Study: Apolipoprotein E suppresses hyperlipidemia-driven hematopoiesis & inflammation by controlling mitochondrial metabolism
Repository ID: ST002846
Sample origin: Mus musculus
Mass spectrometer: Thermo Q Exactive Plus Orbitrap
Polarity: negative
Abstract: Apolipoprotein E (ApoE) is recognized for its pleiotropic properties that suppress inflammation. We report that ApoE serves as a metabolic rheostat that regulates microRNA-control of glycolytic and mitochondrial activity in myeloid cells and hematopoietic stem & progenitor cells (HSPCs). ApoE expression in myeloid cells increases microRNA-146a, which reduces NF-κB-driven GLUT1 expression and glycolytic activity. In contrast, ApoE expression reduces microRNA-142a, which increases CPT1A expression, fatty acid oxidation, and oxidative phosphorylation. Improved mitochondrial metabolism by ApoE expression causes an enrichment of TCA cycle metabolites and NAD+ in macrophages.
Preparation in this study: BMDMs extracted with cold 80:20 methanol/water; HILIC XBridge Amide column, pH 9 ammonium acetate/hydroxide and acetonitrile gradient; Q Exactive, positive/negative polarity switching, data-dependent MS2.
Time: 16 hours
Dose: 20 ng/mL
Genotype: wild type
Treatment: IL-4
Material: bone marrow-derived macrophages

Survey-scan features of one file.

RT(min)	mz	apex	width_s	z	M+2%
3.64	329.2341	2.5e5	52	-	-
3.64	868.6139	2.4e5	7	-	-
3.64	181.9920	2.4e5	10	-	-
3.64	337.1693	2.0e5	22	-	-
3.64	323.1858	1.8e5	15	-	-
3.64	864.5844	1.6e5	7	-	-
3.64	343.2498	1.5e5	40	-	-
3.64	339.1590	1.4e5	10	-	-
3.64	263.1867	1.2e5	10	-	-
3.64	343.1772	1.0e5	28	-	-
3.64	298.1744	8.0e4	12	-	-
3.67	840.5847	5.1e5	8	1	-
3.67	249.1138	4.8e5	12	-	-
3.67	127.8975	4.6e5	23	-	-
3.67	141.0923	3.1e5	23	-	-
3.67	237.0808	1.6e5	22	-	-
3.67	277.1580	1.5e5	7	-	-
3.67	295.1340	1.1e5	15	-	-
3.69	345.1481	7.4e5	12	1	31
3.69	236.1058	4.8e5	8	-	-
3.69	244.1638	4.7e5	12	-	-
3.69	748.5358	4.4e5	8	1	-
3.69	205.1237	4.1e5	12	-	-
3.69	221.1549	4.0e5	8	-	-
3.69	311.2232	3.9e5	15	-	-
3.69	844.6148	2.0e5	8	-	-
3.69	225.0079	1.8e5	7	-	-
3.69	746.5173	1.5e5	7	-	-
3.69	262.1299	1.5e5	8	-	-
3.69	265.1812	1.4e5	15	-	-
3.69	72.9933	1.3e5	8	-	-
3.69	197.0935	1.2e5	70	-	-
3.69	339.2177	1.2e5	18	-	-
3.69	261.1496	1.0e5	7	-	-
3.69	305.1979	1.0e5	7	-	-
3.69	327.2547	9.3e4	8	-	-
3.69	167.8780	9.3e4	8	-	-
3.69	361.2239	8.5e4	10	-	-
3.69	333.1927	8.0e4	10	-	-
3.72	329.1530	8.3e5	8	-	-
3.72	199.0616	6.6e5	23	-	-
3.72	214.9886	6.4e5	8	-	-
3.72	87.0455	5.9e5	8	-	-
3.72	137.0246	5.0e5	8	-	-
3.72	115.0038	4.7e5	10	-	-
3.72	722.5180	4.1e5	8	1	-
3.72	235.1706	3.8e5	8	-	-
3.72	315.2183	2.9e5	23	-	-
3.72	210.1503	2.3e5	7	-	-
3.72	198.0775	1.7e5	13	-	-
3.72	186.0775	7.4e4	10	-	-
3.72	196.9947	6.0e4	13	-	-
3.75	255.1009	1.1e6	8	-	-
3.75	188.0390	6.6e5	8	-	-
3.75	253.1120	4.7e5	7	-	-
3.75	818.5975	4.6e5	7	1	-
3.75	139.0073	3.8e5	12	-	-
3.75	816.5820	3.7e5	8	1	-
3.75	253.1813	3.6e5	20	-	-
3.75	216.9856	2.2e5	7	-	-
3.75	393.1332	2.1e5	7	-	-
3.75	143.9940	1.7e5	8	-	-
3.75	209.0823	1.6e5	17	-	-
3.75	288.1818	1.5e5	7	-	-
3.78	134.8949	9.5e5	10	-	-
3.78	341.1614	8.6e5	8	-	-
3.78	257.1036	8.3e5	15	1	-
3.78	790.5686	6.2e5	8	1	-
3.78	157.3291	6.0e5	8	-	-
3.78	73.0297	5.2e5	286	-	-
3.78	236.0787	4.8e5	7	-	-
3.78	134.8654	3.7e5	30	-	-
3.78	164.0720	3.4e5	7	-	-
3.78	297.2077	2.9e5	27	-	-
3.78	355.1763	2.9e5	12	-	-
3.78	136.8634	2.0e5	37	-	-
3.78	325.1431	1.9e5	7	-	-
3.78	60.0192	1.5e5	20	-	-
3.80	127.0767	1.2e6	8	-	-
3.80	277.0075	6.6e5	10	-	-
3.80	169.1237	6.2e5	10	-	-
3.80	239.1656	5.4e5	18	-	-
3.80	449.1518	5.2e5	8	-	-
3.80	279.0046	4.7e5	12	-	-
3.80	313.2389	4.6e5	15	-	-
3.80	221.8009	4.1e5	7	-	-
3.80	251.1658	4.0e5	18	-	-
3.80	325.2018	2.3e5	8	-	-
3.80	212.1378	1.4e5	7	-	-
3.80	325.1325	1.2e5	12	-	-
3.80	82.0302	1.1e5	32	-	-
3.80	98.0247	7.8e4	7	-	-
3.83	155.0717	8.1e5	18	-	-
3.83	267.0910	5.9e5	68	-	-
3.83	137.0360	3.8e5	10	-	-
3.83	230.1189	3.7e5	8	-	-
3.83	309.1379	3.6e5	10	-	-
3.83	249.1175	2.6e5	7	-	-
3.83	279.1736	2.0e5	8	-	-
3.83	181.1237	1.7e5	13	-	-
